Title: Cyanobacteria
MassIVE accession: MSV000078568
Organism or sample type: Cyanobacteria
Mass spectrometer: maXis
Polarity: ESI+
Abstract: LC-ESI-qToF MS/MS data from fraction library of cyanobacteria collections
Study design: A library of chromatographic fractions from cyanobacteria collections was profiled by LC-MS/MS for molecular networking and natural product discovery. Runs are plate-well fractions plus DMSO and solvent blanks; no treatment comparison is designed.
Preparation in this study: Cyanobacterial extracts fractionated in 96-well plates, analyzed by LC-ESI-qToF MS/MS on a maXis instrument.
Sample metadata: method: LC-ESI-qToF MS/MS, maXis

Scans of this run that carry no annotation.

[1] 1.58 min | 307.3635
97.1003, 38
102.0643, 45
109.0969, 88
121.1030, 48
136.9727, 92
138.9690, 49
152.9404, 39
154.0053, 61
165.1244, 43
168.9178, 46
178.9459, 47
193.1588, 45
215.0090, 44
226.8793, 41
230.9575, 100
243.2086, 42
245.0490, 42
245.2203, 41
246.8838, 42
257.9150, 41
305.1577, 72
305.1977, 40

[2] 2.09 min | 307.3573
100.0737, 29
109.1063, 38
119.0832, 25
121.0597, 27
121.0991, 25
123.1140, 30
136.9741, 24
154.9881, 25
161.1320, 36
164.1127, 25
171.1138, 25
211.1770, 27
214.9815, 32
230.9575, 86
243.2091, 27
245.2269, 30
246.2301, 29
248.9713, 28
263.2386, 28
272.8784, 28
289.9560, 29
305.1686, 100

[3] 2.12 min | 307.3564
92.0563, 81
96.0914, 68
131.0865, 77
149.1279, 69
154.9856, 97
159.9641, 73
167.1471, 87
173.1316, 68
212.1873, 92
213.1838, 77
214.9788, 76
229.1647, 71
230.8818, 73
239.1445, 69
243.2140, 77
245.9429, 77
248.9005, 69
261.2179, 76
272.8751, 74
273.8818, 69
287.8625, 76
289.1637, 100

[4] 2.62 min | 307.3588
105.0276, 46
136.9727, 45
137.1294, 53
147.1260, 42
154.9874, 57
164.8981, 45
165.0207, 45
198.9346, 47
199.0216, 49
199.1451, 46
227.0663, 49
231.1288, 46
233.0050, 44
236.0246, 45
243.2235, 48
246.0106, 49
263.2417, 86
265.1141, 53
266.9379, 48
273.1403, 55
302.9168, 43
305.1560, 100

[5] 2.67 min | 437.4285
136.9705, 44
174.9363, 37
194.1086, 40
209.1046, 37
214.9918, 39
230.0766, 41
237.1041, 39
256.0848, 37
265.9563, 38
269.1065, 44
309.2302, 40
313.0311, 40
318.9518, 41
328.0377, 50
339.9862, 45
348.9782, 39
356.8574, 47
356.9063, 37
365.1275, 41
371.9352, 39
434.2898, 100
435.2871, 76

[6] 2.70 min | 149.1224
97.9927, 34
105.9801, 39
106.9968, 33
112.9566, 29
114.9340, 31
114.9875, 38
115.9858, 31
116.0057, 100
117.0038, 30
124.0409, 34
124.9934, 38
128.9505, 32
129.1132, 29
130.0078, 31
130.0350, 39
131.0423, 28
132.0009, 50
132.9669, 34
134.9219, 38
135.1044, 89
136.1078, 28
140.0313, 32

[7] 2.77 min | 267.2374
90.9819, 23
115.0559, 24
133.9713, 24
135.0351, 24
158.9727, 23
167.0144, 21
174.0580, 25
177.0872, 27
178.0842, 23
194.0916, 27
197.1862, 22
201.1369, 25
205.1240, 39
217.0794, 26
218.0861, 25
224.0589, 21
226.9751, 28
233.1137, 23
236.0508, 22
265.0563, 37
265.1041, 32
265.1416, 100

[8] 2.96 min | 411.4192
143.1054, 22
195.0541, 24
203.1080, 23
209.1890, 22
223.1371, 23
234.1526, 20
255.1356, 24
262.1524, 36
269.2129, 24
288.1764, 21
297.1829, 24
305.0965, 21
352.2855, 23
359.1219, 23
365.1926, 100
369.0992, 26
375.2021, 32
376.2318, 30
389.1813, 23
391.2368, 21
401.1375, 24
409.2161, 37

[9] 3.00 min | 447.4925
100.0465, 65
109.0634, 68
180.0218, 69
193.0528, 64
199.1434, 62
225.1376, 64
231.0966, 64
238.1017, 67
247.0519, 68
250.1199, 74
251.1351, 79
254.1004, 68
285.0873, 69
323.0709, 68
328.1115, 71
359.1820, 100
372.0981, 78
414.2012, 68
415.2061, 81
417.2234, 64
432.1604, 85
441.4041, 90

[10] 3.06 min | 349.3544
73.8757, 13
157.0932, 10
160.1404, 11
169.0663, 11
176.8558, 10
177.1266, 13
193.1324, 11
205.0950, 10
219.0986, 16
219.1426, 14
233.1108, 22
262.0873, 11
269.1041, 11
272.0956, 11
281.1385, 14
291.1044, 13
312.1861, 11
313.1747, 11
315.1535, 19
330.1833, 11
347.1835, 100
347.2528, 11

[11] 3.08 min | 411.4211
114.0493, 10
181.1090, 10
219.1281, 10
223.1308, 22
249.1445, 12
262.1511, 42
264.1648, 26
267.1209, 10
279.1558, 23
309.1641, 23
323.1805, 13
324.1911, 28
325.1555, 11
332.1732, 10
353.2918, 13
365.1915, 100
365.2502, 13
366.1969, 52
367.2047, 20
376.2198, 11
393.2276, 40
409.2214, 37

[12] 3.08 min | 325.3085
159.0786, 30
166.1244, 30
194.1037, 31
195.1141, 37
200.0475, 32
201.1380, 29
212.1160, 32
219.0991, 34
247.1236, 46
261.1857, 41
271.1671, 54
279.1078, 48
287.0174, 29
289.1812, 100
290.1812, 31
291.1946, 31
291.2634, 32
297.1187, 57
305.1691, 29
307.1476, 32
309.2024, 31
323.1823, 66
